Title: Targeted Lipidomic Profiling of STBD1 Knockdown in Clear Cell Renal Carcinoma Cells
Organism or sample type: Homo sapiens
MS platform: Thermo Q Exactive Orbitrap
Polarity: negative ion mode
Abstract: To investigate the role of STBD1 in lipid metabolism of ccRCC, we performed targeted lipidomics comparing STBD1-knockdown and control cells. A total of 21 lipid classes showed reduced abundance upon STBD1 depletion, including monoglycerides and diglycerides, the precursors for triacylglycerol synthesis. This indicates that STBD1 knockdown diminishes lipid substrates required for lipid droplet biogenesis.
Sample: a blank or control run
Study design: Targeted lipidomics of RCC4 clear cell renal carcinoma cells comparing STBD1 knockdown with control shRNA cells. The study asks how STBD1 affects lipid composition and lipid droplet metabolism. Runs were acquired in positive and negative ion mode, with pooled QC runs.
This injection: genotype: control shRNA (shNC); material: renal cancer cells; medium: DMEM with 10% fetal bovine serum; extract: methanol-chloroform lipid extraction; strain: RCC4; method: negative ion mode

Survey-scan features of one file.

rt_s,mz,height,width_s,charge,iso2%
58,209.1544,8.8e4,6,-,-
58,416.8836,8.5e4,14,-,-
58,511.1279,7.7e4,8,-,-
58,353.2338,7.6e4,6,-,-
58,333.1357,7.4e4,8,-,-
58,532.2338,7.0e4,10,1,-
58,548.0910,6.8e4,8,-,-
58,280.9085,6.7e4,11,-,-
58,410.2217,6.6e4,6,-,-
58,223.1337,6.6e4,10,-,-
58,432.2790,6.5e4,6,-,-
58,903.3755,6.4e4,8,-,-
58,229.1443,6.1e4,11,-,-
58,529.1174,6.0e4,8,-,-
58,584.8063,6.0e4,10,-,-
58,432.8575,5.9e4,10,-,-
58,377.2339,5.8e4,8,-,-
58,351.2179,5.4e4,8,-,-
58,270.2077,5.3e4,6,-,-
58,311.2232,5.2e4,13,-,-
58,395.2440,4.5e4,6,-,-
58,379.2494,4.0e4,5,-,-
58,736.7558,3.9e4,8,-,-
58,642.0812,3.9e4,8,-,-
58,558.8036,3.8e4,11,-,-
58,474.8420,3.7e4,14,-,-
58,338.8670,3.5e4,11,-,-
58,269.1313,3.3e4,6,-,-
58,430.3176,3.3e4,10,-,-
58,277.1447,3.2e4,5,-,-
58,287.2229,3.1e4,8,-,-
58,285.1344,3.1e4,10,-,-
58,325.2023,3.0e4,14,-,-
58,267.1604,2.9e4,11,-,-
58,327.2180,2.9e4,13,-,-
58,626.7908,2.8e4,11,-,-
58,428.2082,2.8e4,6,-,-
58,255.1602,2.8e4,14,-,-
58,297.1709,2.7e4,10,-,-
58,428.8390,2.6e4,8,-,-
58,642.7646,2.6e4,8,-,-
58,295.1550,2.5e4,11,-,-
58,271.1917,2.5e4,54,-,-
58,269.1394,2.3e4,14,-,-
58,423.2757,2.2e4,6,-,-
58,255.1965,2.1e4,11,-,-
58,410.8647,2.1e4,10,-,-
58,511.1082,2.0e4,8,-,-
58,403.9381,2.0e4,10,-,-
58,478.8495,1.8e4,10,-,-
58,362.8759,1.6e4,24,-,-
58,233.9304,1.4e4,19,-,-
60,960.3004,8.8e4,8,1,-
60,313.2387,7.5e4,10,-,-
60,512.1144,7.1e4,8,-,-
60,416.2110,7.1e4,6,1,-
60,626.1068,6.6e4,8,-,-
60,355.1584,5.3e4,11,-,-
60,285.2073,4.5e4,14,-,-
60,325.2175,4.3e4,27,-,-
60,394.8915,4.1e4,6,-,-
60,412.8652,4.0e4,13,-,-
60,396.8912,3.9e4,6,-,-
60,475.1975,3.7e4,8,-,-
60,452.1741,3.6e4,6,-,-
60,242.9430,3.2e4,10,-,-
60,254.9056,3.1e4,10,-,-
60,339.2179,3.1e4,6,-,-
60,277.1807,3.0e4,6,-,-
60,314.2420,2.9e4,14,-,-
60,359.2230,2.6e4,8,-,-
60,207.1387,2.6e4,13,-,-
60,598.8504,2.5e4,13,-,-
60,462.8749,2.3e4,13,-,-
60,241.0917,2.2e4,11,-,-
60,281.1759,2.2e4,8,-,-
60,614.8229,2.0e4,14,-,-
60,225.1494,2.0e4,11,-,-
60,269.1760,1.7e4,19,-,-
60,324.8927,1.5e4,16,-,-
61,243.1601,7.7e4,13,-,-
61,475.1410,6.0e4,5,-,-
61,239.0595,5.8e4,10,-,-
61,236.8200,4.0e4,8,-,-
61,211.1336,3.6e4,18,-,-
61,340.8678,2.3e4,10,-,-
61,307.1578,1.2e4,11,-,-
63,239.8147,7.6e4,8,-,-
63,294.9504,6.2e4,16,-,-
63,257.1758,4.1e4,18,-,-
63,259.9269,3.8e4,10,-,-
63,240.8130,3.6e4,11,-,-
63,216.9338,3.2e4,10,-,-
63,392.0937,3.1e4,6,-,-
63,538.0626,3.1e4,13,-,-
63,314.8677,2.8e4,13,-,-
63,227.1651,2.2e4,16,-,-
63,530.8631,1.6e4,21,-,-
65,338.9459,1.0e5,21,-,-
65,326.8885,9.8e4,32,1,-
65,212.9106,6.6e4,26,-,-
65,223.8407,5.1e4,24,-,-
65,553.3317,3.4e4,7,-,-
65,299.2231,1.5e4,27,-,-
66,301.9558,4.8e4,18,-,-
66,373.2234,1.6e4,13,-,-
68,216.8535,7.5e4,21,-,-
68,201.8490,5.7e4,23,-,-
68,303.8988,4.9e4,19,-,-
68,298.8935,4.2e4,23,1,-
68,260.8992,4.1e4,19,-,-
68,274.8959,3.7e4,18,-,-
68,243.9060,3.6e4,18,-,-
68,228.8536,3.3e4,27,-,-
68,394.2964,3.1e4,10,-,-
68,328.8104,3.0e4,21,1,-
68,1648.6393,2.7e4,10,-,-
68,202.9821,2.1e4,24,-,-
68,216.8458,2.1e4,23,-,-
68,341.2699,1.5e4,33,-,-
68,215.8167,1.3e4,35,-,-
68,285.2438,1.2e4,8,-,-
68,1265.9802,1.2e4,26,-,-
68,201.8655,1.1e4,21,-,-
68,244.9040,1.1e4,11,-,-
69,447.9724,1.0e5,8,-,-
69,299.7766,7.6e4,18,-,-
69,458.0014,5.2e4,7,-,-
69,449.9695,4.5e4,8,-,-
69,300.7766,3.1e4,15,-,-
69,396.0013,2.1e4,8,-,-
69,213.8189,2.0e4,32,-,-
69,258.8720,1.7e4,13,-,-
69,271.9087,1.6e4,21,-,-
69,256.8740,1.6e4,32,-,-
69,267.1969,1.2e4,51,-,-
69,297.7820,1.2e4,18,-,-
71,215.8457,8.1e4,29,-,-
71,312.8365,7.4e4,18,-,-
71,555.2730,4.4e4,11,1,-
71,437.9439,3.4e4,6,-,-
71,234.8197,3.4e4,23,-,-
71,300.7844,3.2e4,19,1,-
71,353.2004,2.5e4,11,-,-
71,561.9497,2.0e4,8,-,-
71,474.0109,1.6e4,8,-,-
71,248.7458,1.6e4,7,-,-
71,249.2030,1.5e4,7,-,-
71,244.8487,1.4e4,26,-,-
71,313.1656,1.2e4,10,-,-
71,223.7980,1.0e4,13,-,-
73,498.2631,6.5e4,10,1,-
73,256.9064,5.6e4,28,-,-
73,293.8701,2.6e4,27,-,-
73,215.1650,1.9e4,19,-,-
73,397.2268,1.7e4,8,-,-
73,217.8537,1.6e4,16,-,-
73,229.8615,1.4e4,30,-,-
73,586.3157,1.2e4,6,-,-
73,275.1505,1.2e4,19,-,-
74,257.0488,1.1e5,7,-,-
74,202.8570,1.1e5,26,1,-
74,286.0518,3.7e4,7,-,-
74,526.2581,3.5e4,10,1,-
74,277.1446,2.5e4,8,-,-
74,256.1919,2.4e4,13,-,-
74,315.2543,2.3e4,34,-,-
74,374.8941,1.8e4,26,-,-
74,258.0568,1.6e4,8,-,-
74,358.8264,1.4e4,10,-,-
74,288.9339,1.2e4,13,-,-
74,485.3491,1.2e4,30,-,-
74,283.2282,1.1e4,38,-,-
74,408.9289,1.1e4,18,-,-
76,400.9390,3.2e4,24,1,-
76,385.8863,1.2e4,13,-,-
76,510.8683,1.1e4,43,-,-
78,653.3022,6.1e4,16,1,-
78,243.9136,2.8e4,30,-,-
78,512.2998,2.7e4,10,-,-
78,415.8816,1.9e4,16,-,-
78,343.2282,1.9e4,11,-,-
78,233.1546,1.9e4,13,-,-
78,313.8368,1.5e4,23,-,-
79,206.9500,2.0e4,38,-,-
79,217.9008,1.4e4,40,-,-
79,283.7816,1.1e4,19,-,-
81,612.3311,2.7e4,10,-,-
81,737.1412,2.1e4,17,-,-
81,316.6993,1.9e4,29,-,-
81,571.2895,1.8e4,11,-,-
82,524.2787,9.1e4,10,1,-
82,538.3155,3.4e4,11,1,-
82,287.9038,2.5e4,36,1,-
82,343.0826,2.0e4,11,-,-
82,450.2632,1.6e4,10,-,-
82,319.2282,1.2e4,13,-,-
84,219.8452,1.1e5,6,-,-
84,257.8192,1.1e5,6,-,-
84,255.8223,1.1e5,6,-,-
84,521.9913,9.6e4,6,1,58
84,239.9491,9.4e4,6,-,-
84,225.8971,8.3e4,6,-,-
84,225.7983,8.1e4,6,-,-
84,221.8422,6.8e4,6,-,-
84,261.7753,6.3e4,6,-,-
84,263.7724,5.5e4,6,-,-
84,227.7953,5.3e4,6,-,-
84,256.7769,4.3e4,8,-,-
84,329.8462,4.3e4,18,-,-
84,323.8114,3.5e4,6,-,-
84,265.8507,3.4e4,10,-,-
84,331.8430,3.1e4,6,-,-
84,588.3314,3.1e4,10,1,-
84,343.8982,2.8e4,8,-,-
84,267.8482,2.8e4,7,-,-
84,241.9462,2.7e4,6,-,-
84,532.0201,2.4e4,6,-,-
84,219.8326,2.1e4,29,-,-
84,445.8201,2.0e4,10,-,-
84,277.8751,1.7e4,29,-,-
84,314.7361,1.6e4,13,-,-
84,367.9072,1.5e4,8,-,-
84,345.8953,1.5e4,10,-,-
84,353.9272,1.4e4,28,-,-
84,345.2437,1.4e4,11,-,-
84,247.9827,1.4e4,23,-,-
84,443.8237,1.3e4,18,-,-
84,352.8541,1.3e4,16,-,-
84,348.8699,1.2e4,27,-,-
84,291.1605,1.1e4,10,-,-
86,552.2738,5.8e4,8,1,-
86,597.3053,5.3e4,11,1,-
86,564.3312,2.9e4,14,1,-
86,337.2058,2.5e4,10,-,-
86,244.9533,1.2e4,59,-,-
87,243.9531,1.0e5,103,-,-
87,483.2735,3.7e4,12,1,-
87,522.2842,3.0e4,14,1,-
87,476.2789,2.2e4,9,-,-
87,362.2377,1.0e4,12,-,-
89,526.2945,4.5e4,9,1,-
89,388.2533,1.7e4,9,-,-
89,422.3282,1.4e4,7,-,-
90,509.2891,9.8e4,12,1,-
90,528.2738,8.1e4,11,1,-
90,736.1387,3.7e4,17,-,-
90,409.2369,2.2e4,12,-,-
90,614.3472,2.1e4,11,-,-
90,381.2320,1.6e4,9,-,-
90,250.1448,1.4e4,17,-,-
92,526.3155,4.8e4,9,1,-
95,554.2897,2.9e4,10,1,-
95,248.9841,2.5e4,41,-,-
96,249.1496,2.0e4,14,-,-
96,502.2946,1.7e4,14,-,-
96,559.3753,1.5e4,9,-,-
96,284.2235,1.1e4,9,-,-
98,590.3472,1.7e4,13,1,-
99,489.2780,1.5e4,13,-,-
99,321.2109,1.1e4,10,-,-
100,473.2832,8.4e4,13,1,-
101,650.4045,1.3e4,10,-,-
101,566.9013,1.1e4,11,-,-
102,426.0312,2.5e4,10,-,-
102,582.8809,1.3e4,15,-,-
104,384.0888,1.9e4,7,1,-
104,428.0282,1.8e4,7,-,-
104,401.0917,1.3e4,5,-,-
104,530.2892,1.0e4,8,-,-
106,436.0600,3.3e4,8,-,-
106,309.2075,1.1e4,10,-,-
108,480.3103,2.4e4,8,-,-
108,608.3185,2.4e4,12,-,-
108,373.2748,2.1e4,9,-,-
108,219.0872,1.3e4,25,-,-
108,214.1446,1.3e4,37,-,-
108,457.3179,1.3e4,13,-,-
109,839.3221,3.1e4,11,-,-
109,238.8915,2.9e4,20,-,-
109,786.3003,2.9e4,11,1,-
109,907.3096,2.8e4,11,-,-
109,288.2926,2.6e4,13,-,-
109,355.1585,2.1e4,14,-,-
109,281.2485,1.9e4,13,-,-
109,257.2124,1.6e4,34,-,-
109,676.3061,1.4e4,8,-,-
109,209.0817,1.2e4,19,-,-
111,687.3681,1.1e5,10,1,-
111,563.3619,1.0e5,11,1,43
111,777.3528,9.3e4,13,1,-
111,631.3487,8.0e4,11,1,-
111,452.2785,7.8e4,10,1,-
111,625.3618,7.2e4,11,1,-
111,845.3397,6.4e4,10,1,-
111,755.3553,5.8e4,11,1,-
111,718.3127,5.2e4,10,1,-
111,721.3209,4.9e4,10,1,-
111,699.3365,4.4e4,11,-,-
111,299.0957,4.2e4,8,-,-
111,260.9225,4.0e4,6,-,-
111,823.3433,3.8e4,11,-,-
111,693.3484,3.6e4,11,1,-
111,761.3368,3.3e4,11,-,-
111,725.3391,3.1e4,11,-,-
111,249.2613,3.0e4,11,-,-
111,743.3039,3.0e4,10,-,-
111,243.1964,2.6e4,20,-,-
111,640.3720,2.5e4,14,-,-
111,713.3086,2.5e4,6,-,-
111,657.3520,2.5e4,11,-,-
111,210.9492,2.2e4,11,-,-
111,260.6121,2.2e4,6,-,-
111,270.2156,2.0e4,22,-,-
111,789.3074,1.9e4,11,-,-
111,923.2813,1.4e4,8,-,-
111,250.9813,1.3e4,12,-,-
111,443.3015,1.3e4,19,-,-
111,210.0770,1.2e4,14,-,-
113,1101.7820,6.1e4,8,1,-
113,248.9609,5.8e4,31,-,-
113,573.4280,5.2e4,8,-,-
113,645.3214,3.9e4,10,1,-
113,703.3486,3.8e4,11,-,-
113,328.0985,3.4e4,6,-,-
113,248.6875,3.2e4,11,-,-
113,1169.7689,3.1e4,8,-,-
113,325.2176,3.0e4,17,-,-
113,512.3632,3.0e4,10,-,-
113,913.3272,2.6e4,11,-,-
113,590.3807,2.5e4,11,-,-
113,767.3238,2.5e4,13,-,-
113,261.2302,2.0e4,6,-,-
113,260.9157,2.0e4,11,-,-
113,855.2924,1.7e4,10,-,-
113,265.8511,1.7e4,37,-,-
113,231.8710,1.6e4,14,-,-
113,261.2240,1.6e4,6,-,-
113,346.8720,1.3e4,19,-,-
113,489.2774,1.3e4,11,-,-
113,227.8942,1.2e4,26,-,-
113,208.0975,1.2e4,16,-,-
114,771.3355,5.8e4,10,-,-
114,206.9722,5.2e4,18,-,-
114,1013.7305,4.7e4,5,-,-
114,667.3059,3.3e4,11,-,-
114,687.7737,2.6e4,6,-,-
114,571.3780,1.8e4,13,-,-
114,793.3270,1.8e4,11,-,-
114,285.1707,1.4e4,18,-,-
114,384.1612,1.4e4,16,-,-
114,269.1761,1.4e4,11,-,-
114,412.1928,1.3e4,11,-,-
116,506.2891,9.7e4,10,1,-
116,621.3131,6.9e4,11,1,-
116,585.2631,3.6e4,6,-,-
116,390.2687,3.5e4,10,-,-
116,680.4146,3.5e4,10,-,-
116,222.7254,3.2e4,8,-,-
116,280.1515,2.8e4,8,-,-
116,259.9009,2.5e4,19,-,-
117,524.2999,8.0e4,13,1,-
117,689.3009,4.9e4,13,-,-
117,698.2868,2.8e4,10,1,-
117,511.3047,2.5e4,17,-,-
117,543.2966,2.3e4,10,-,-
117,757.2893,1.9e4,11,-,-
117,611.2841,1.8e4,8,-,-
117,546.2818,1.5e4,16,-,-
119,671.2684,2.7e4,11,1,-
119,605.2971,1.9e4,8,-,-
119,471.3328,1.3e4,5,-,-
119,751.2688,1.2e4,8,-,-
122,524.3359,2.2e4,11,-,-
122,383.1898,1.1e4,13,-,-
122,201.8491,1.1e4,10,-,-
122,312.8367,1.0e4,17,-,-
127,526.3523,1.1e5,12,1,5
127,402.3019,1.9e4,10,-,-
127,554.3472,1.6e4,10,-,-
127,572.2590,1.2e4,9,-,-
128,504.2717,2.1e4,10,-,-
129,655.4225,1.3e4,11,-,-
129,217.9009,1.0e4,37,-,-
132,438.3000,9.4e4,9,1,-
132,552.3682,2.9e4,12,1,-
134,462.2999,8.4e4,10,1,-
135,694.4310,1.0e4,13,-,-
139,464.3155,1.9e4,11,1,-
141,487.3680,1.0e4,7,-,-
142,358.2428,1.1e4,13,-,-
142,497.3970,2.4e4,10,1,-
145,611.3739,1.5e4,10,-,-
149,328.2320,1.3e4,9,-,-
149,1365.9762,1.0e4,40,-,-
150,271.2283,8.0e4,14,1,-
150,704.3379,1.7e4,13,1,-
151,636.3501,3.1e4,11,1,-
151,772.3254,1.5e4,9,-,-
152,508.3415,1.9e4,10,-,-
